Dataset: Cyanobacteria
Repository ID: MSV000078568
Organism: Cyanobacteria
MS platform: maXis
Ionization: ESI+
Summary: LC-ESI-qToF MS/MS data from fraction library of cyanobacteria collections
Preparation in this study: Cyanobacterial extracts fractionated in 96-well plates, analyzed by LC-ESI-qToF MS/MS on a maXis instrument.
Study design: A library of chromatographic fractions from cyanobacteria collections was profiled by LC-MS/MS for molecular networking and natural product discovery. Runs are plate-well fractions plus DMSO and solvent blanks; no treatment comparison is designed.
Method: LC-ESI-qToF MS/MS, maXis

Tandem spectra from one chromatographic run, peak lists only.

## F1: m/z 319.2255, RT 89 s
162.9739: 999
180.9829: 295
240.9881: 214
163.9752: 175
242.9930: 145
243.0240: 81
171.9658: 78
216.2057: 75
311.9125: 72
149.0955: 70

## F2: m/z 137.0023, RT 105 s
116.0053: 999
106.9983: 576
134.9418: 250
125.0101: 179
97.9942: 170
107.9957: 148
110.9926: 104
126.0085: 103
117.0016: 100
97.0604: 82

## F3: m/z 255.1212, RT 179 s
255.1196: 999
234.9454: 195
207.1815: 177
253.1396: 129
189.1590: 112
169.1583: 104
253.1718: 104
108.0557: 93
156.9262: 93
220.2215: 93

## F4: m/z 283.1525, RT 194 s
203.1047: 999
283.1517: 781
204.1063: 176
265.2508: 108
281.2018: 107
265.1600: 87
269.9228: 85
205.1178: 79
240.9894: 79
222.1189: 76

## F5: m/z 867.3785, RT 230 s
453.1671: 999
454.1660: 236
275.0808: 105
437.1931: 103
385.1353: 88
455.1766: 85
641.9360: 84
400.1448: 72
275.1600: 71
491.2209: 71

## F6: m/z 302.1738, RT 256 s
302.1731: 999
156.0398: 91
281.6993: 82
258.2313: 76
207.8831: 75
269.9456: 75
293.2602: 73
277.1082: 72
261.1211: 69
131.0901: 67

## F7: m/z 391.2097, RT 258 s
263.0905: 999
357.2019: 560
151.0370: 378
193.0824: 323
287.1605: 306
233.1113: 274
303.1192: 270
245.0763: 268
191.0692: 221
149.0276: 206

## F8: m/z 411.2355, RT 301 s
411.2350: 999
307.1559: 268
333.1905: 225
247.0830: 169
325.1725: 147
237.0814: 136
229.0755: 128
290.9673: 124
159.2032: 112
269.1156: 107

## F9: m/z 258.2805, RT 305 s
258.2787: 999
205.0710: 89
237.0603: 89
244.1360: 79
173.0219: 78
236.0868: 78
199.9278: 76
200.9365: 75
219.1012: 74
209.9681: 72

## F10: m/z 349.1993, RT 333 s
349.1978: 999
302.8921: 99
271.1636: 98
48.0512: 86
144.0594: 79
230.7896: 76
143.0841: 74
332.1614: 67
151.0803: 66
239.0964: 64

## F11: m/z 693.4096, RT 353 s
359.2188: 999
271.1320: 647
341.2076: 234
360.2233: 147
259.1378: 142
272.1344: 134
342.2171: 114
230.1270: 98
291.0830: 98
620.0395: 98

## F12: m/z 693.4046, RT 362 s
359.2197: 999
360.2225: 278
341.2062: 266
190.0999: 168
375.1821: 98
175.1096: 91
693.4085: 82
231.1001: 78
357.1753: 75
342.2156: 70

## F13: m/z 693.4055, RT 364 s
359.2189: 999
231.0995: 358
341.2067: 311
360.2216: 241
342.2098: 116
375.1921: 96
175.1089: 88
693.4013: 87
232.1070: 80
193.0785: 78

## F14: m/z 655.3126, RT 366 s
655.3127: 999
301.2169: 318
359.2221: 259
319.2341: 210
231.1003: 180
595.2924: 168
567.2578: 151
345.2349: 137
471.1662: 137
381.1909: 127

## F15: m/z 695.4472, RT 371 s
359.2196: 999
191.0681: 504
381.1999: 290
360.2234: 289
341.2060: 205
363.1893: 119
385.2356: 112
361.2306: 99
375.1818: 96
231.0979: 91

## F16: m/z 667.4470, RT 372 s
257.1072: 999
353.1995: 967
239.0972: 687
439.2343: 579
371.2092: 578
354.2041: 566
275.1173: 531
335.1870: 531
357.1773: 475
372.2139: 382

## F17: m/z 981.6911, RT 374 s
667.4447: 999
239.0965: 771
353.1991: 751
257.1074: 697
371.2100: 672
335.1901: 588
535.3311: 411
275.1152: 330
668.4522: 317
354.2014: 244

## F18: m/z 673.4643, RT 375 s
359.2174: 999
361.2352: 504
337.2347: 445
235.1321: 371
257.1135: 292
360.2203: 189
232.1432: 178
273.1487: 177
191.0671: 163
362.2371: 160

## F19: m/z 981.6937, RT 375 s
667.4449: 999
353.1991: 953
371.2109: 712
257.1062: 659
239.0953: 555
275.1168: 444
335.1875: 411
535.3224: 357
668.4453: 331
439.2331: 222

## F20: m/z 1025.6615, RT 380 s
357.1744: 999
375.1866: 753
353.1984: 479
689.4260: 414
359.1852: 400
229.0748: 385
358.1753: 385
371.2139: 342
255.0904: 327
335.1852: 300

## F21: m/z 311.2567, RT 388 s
311.2560: 999
309.1325: 261
285.6990: 131
286.2038: 113
201.1509: 107
277.1682: 107
204.0945: 105
309.1966: 105
95.0921: 103
185.0738: 103

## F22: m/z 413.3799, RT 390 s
413.3766: 999
337.2335: 403
97.0637: 103
338.2305: 86
397.3034: 86
375.1830: 80
271.1079: 77
207.1051: 75
297.9243: 73
185.0547: 68

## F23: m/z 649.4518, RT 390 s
649.4474: 999
337.2345: 946
338.2380: 342
207.0973: 260
339.2404: 161
514.3508: 130
161.9954: 116
312.2532: 112
468.5464: 108
614.2100: 106

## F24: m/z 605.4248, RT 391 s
605.4222: 999
311.2628: 128
158.9647: 118
491.7549: 95
267.0983: 89
481.2367: 79
244.0983: 78
420.1564: 77
368.9930: 75
337.2314: 72

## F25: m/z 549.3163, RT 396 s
549.3165: 999
335.1904: 264
283.1414: 103
224.1641: 95
336.1921: 89
231.8674: 87
221.1119: 82
529.2957: 79
470.2030: 77
197.1743: 75

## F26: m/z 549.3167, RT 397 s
549.3127: 999
335.1892: 158
133.0918: 53
477.2993: 52
263.1435: 49
171.1133: 45
366.1697: 42
135.0553: 40
528.9976: 40
140.1046: 39

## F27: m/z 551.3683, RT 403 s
551.3645: 999
549.3082: 374
263.1276: 137
168.0976: 128
311.2577: 126
529.3225: 103
377.1972: 97
487.7911: 97
312.2673: 95
335.1945: 94

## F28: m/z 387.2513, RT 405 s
387.2511: 999
258.1574: 327
299.1624: 211
311.2589: 148
385.2939: 133
369.2459: 106
217.1185: 95
385.1983: 68
385.2399: 63
259.1616: 52

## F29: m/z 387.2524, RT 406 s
387.2505: 999
299.1602: 292
385.2942: 283
258.1583: 198
256.1469: 152
300.1621: 152
385.2319: 141
312.2559: 117
217.0846: 107
311.2591: 106

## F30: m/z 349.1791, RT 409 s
349.1779: 999
235.1293: 237
333.2818: 236
347.2572: 131
119.0906: 94
149.1316: 94
249.1488: 93
271.3107: 74
233.1535: 72
173.1340: 71

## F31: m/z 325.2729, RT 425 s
325.2720: 999
183.1401: 105
171.1054: 91
305.2452: 89
277.1926: 73
300.2064: 73
293.1513: 68
284.0192: 65
293.1070: 65
323.2619: 65

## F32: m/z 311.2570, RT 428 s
311.2571: 999
249.1465: 44
235.1733: 43
288.9411: 43
300.2100: 43
264.0693: 42
276.1089: 41
109.0678: 39
229.1145: 39
235.1275: 38

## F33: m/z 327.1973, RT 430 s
327.1973: 999
325.2720: 939
286.3102: 62
145.0979: 54
215.1240: 54
123.1229: 47
295.6954: 46
325.1864: 46
44.9916: 43
197.0925: 43

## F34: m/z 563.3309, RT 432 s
563.3306: 999
196.1770: 151
376.6753: 104
449.1826: 99
561.3777: 89
224.1658: 85
349.1755: 85
316.9801: 84
430.8224: 84
211.1345: 82

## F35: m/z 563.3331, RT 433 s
563.3304: 999
335.1956: 120
561.3969: 98
360.2337: 46
365.8196: 46
537.0070: 46
479.2748: 45
517.3032: 42
207.0825: 41
129.0700: 40

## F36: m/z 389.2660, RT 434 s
389.2647: 999
387.2512: 559
149.0229: 143
243.1720: 141
371.2489: 106
223.1080: 98
354.7095: 96
344.4206: 93
369.2341: 93
259.1696: 91

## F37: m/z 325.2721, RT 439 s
325.2735: 999
307.2620: 105
286.3091: 60
153.1272: 59
323.1649: 52
258.1065: 46
287.2414: 45
255.1159: 44
88.8718: 43
136.0863: 43

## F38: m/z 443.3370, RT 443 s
443.3347: 999
338.2043: 116
365.2704: 99
441.2981: 96
205.1966: 83
392.0533: 80
319.2064: 77
365.3365: 76
347.1806: 75
316.1662: 73

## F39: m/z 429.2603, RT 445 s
429.2619: 999
409.3253: 126
234.1491: 121
386.2230: 91
135.1179: 79
219.1571: 79
349.8237: 79
225.0866: 76
391.2144: 76
351.3069: 73

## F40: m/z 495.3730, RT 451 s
285.1737: 999
303.1844: 483
371.8033: 380
267.1637: 362
371.2973: 338
495.3786: 301
362.2934: 257
229.2151: 244
275.2070: 240
380.3054: 236

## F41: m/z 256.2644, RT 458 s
256.2635: 999
96.8919: 31
194.7941: 26
191.0593: 26
127.9711: 26
154.8934: 26
223.1703: 25
141.0202: 25
119.0864: 24
144.1454: 24

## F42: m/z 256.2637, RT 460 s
256.2635: 999
178.9863: 68
135.0436: 60
111.1143: 49
191.0179: 46
155.1064: 42
179.0726: 41
201.0689: 41
229.2227: 41
178.9197: 38

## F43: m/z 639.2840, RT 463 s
639.2811: 999
579.2631: 168
613.2685: 65
580.2652: 59
637.2607: 59
423.6891: 58
635.8195: 55
525.8665: 54
478.1989: 53
542.6529: 50

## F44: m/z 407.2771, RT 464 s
407.2765: 999
149.0237: 180
339.2832: 70
245.8773: 69
288.1430: 69
264.9884: 68
150.0276: 66
259.0541: 66
379.2409: 61
276.2000: 60

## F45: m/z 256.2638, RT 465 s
256.2643: 999
95.0881: 115
170.0163: 105
133.1032: 99
251.1168: 99
200.1246: 97
188.9851: 95
174.1335: 93
213.9288: 93
185.1333: 87

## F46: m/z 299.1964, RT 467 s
299.1969: 999
238.2294: 119
95.0844: 116
268.1734: 85
274.1778: 85
258.2755: 82
141.0487: 79
274.1481: 77
219.2100: 74
259.1230: 74

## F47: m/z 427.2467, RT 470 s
427.2451: 999
301.1405: 63
311.1874: 49
315.1227: 40
226.9486: 39
240.0909: 26
288.9197: 22
293.0043: 21
302.2163: 21
311.9328: 20

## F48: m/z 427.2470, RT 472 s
427.2467: 999
288.9294: 42
299.1930: 37
262.1062: 35
54.0439: 34
353.0691: 31
394.7448: 31
197.1371: 29
311.1813: 29
351.2539: 28

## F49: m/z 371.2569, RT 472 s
371.2546: 999
348.2130: 87
184.9626: 76
227.0492: 73
369.2440: 71
125.0963: 68
176.9815: 68
314.2998: 68
312.1933: 67
251.2082: 63

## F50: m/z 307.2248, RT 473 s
307.2250: 999
305.1686: 280
285.2010: 142
273.2563: 112
286.2068: 93
267.1638: 84
249.2549: 78
203.1769: 77
305.2454: 74
305.2077: 73

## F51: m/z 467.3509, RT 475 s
467.3472: 999
354.2666: 153
183.0305: 123
465.2882: 123
348.1310: 119
381.2334: 110
255.0077: 100
226.9561: 90
452.9148: 90
452.0173: 89

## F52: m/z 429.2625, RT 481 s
429.2607: 999
427.2461: 231
349.2127: 78
226.9518: 55
427.3185: 50
343.1979: 44
299.1927: 43
129.0970: 41
320.6726: 40
262.7124: 38

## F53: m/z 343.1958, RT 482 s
343.1957: 999
305.2529: 122
269.1618: 120
282.1676: 96
221.1562: 94
110.9739: 93
333.7448: 87
229.1898: 84
203.0581: 79
225.1133: 79

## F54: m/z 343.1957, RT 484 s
343.1942: 999
305.2500: 160
281.1588: 78
205.1765: 69
221.1029: 69
317.2003: 67
147.0128: 64
286.1163: 64
181.1214: 61
203.1800: 60

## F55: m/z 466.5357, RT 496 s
466.5334: 999
423.2983: 127
428.1870: 125
425.2924: 121
311.1570: 109
464.2699: 109
123.0767: 102
403.1730: 98
224.1377: 96
263.1999: 96

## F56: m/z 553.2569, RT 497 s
553.2570: 999
530.8671: 135
544.4395: 126
389.2756: 124
129.0541: 117
390.1793: 115
261.1085: 113
394.6503: 113
492.8861: 109
137.9807: 104

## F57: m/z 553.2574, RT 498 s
553.2552: 999
419.1892: 59
144.8654: 43
242.9089: 36
409.2821: 36
477.8591: 36
528.9835: 36
281.1284: 35
290.9641: 35
368.0494: 34

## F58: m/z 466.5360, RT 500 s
466.5349: 999
463.2881: 77
234.1548: 67
320.1240: 66
297.8831: 65
324.8383: 65
388.3452: 63
424.2791: 62
356.2253: 61
365.2713: 61

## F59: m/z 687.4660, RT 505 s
355.2271: 999
356.2302: 217
357.2293: 107
685.3843: 63
654.4624: 57
533.3376: 56
570.2582: 56
151.1122: 52
353.3055: 51
666.9158: 51

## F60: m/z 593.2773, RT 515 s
593.2755: 999
533.2535: 128
535.2611: 54
534.2554: 42
295.1917: 40
313.2179: 33
562.2918: 33
564.2477: 30
505.2200: 29
551.4333: 27
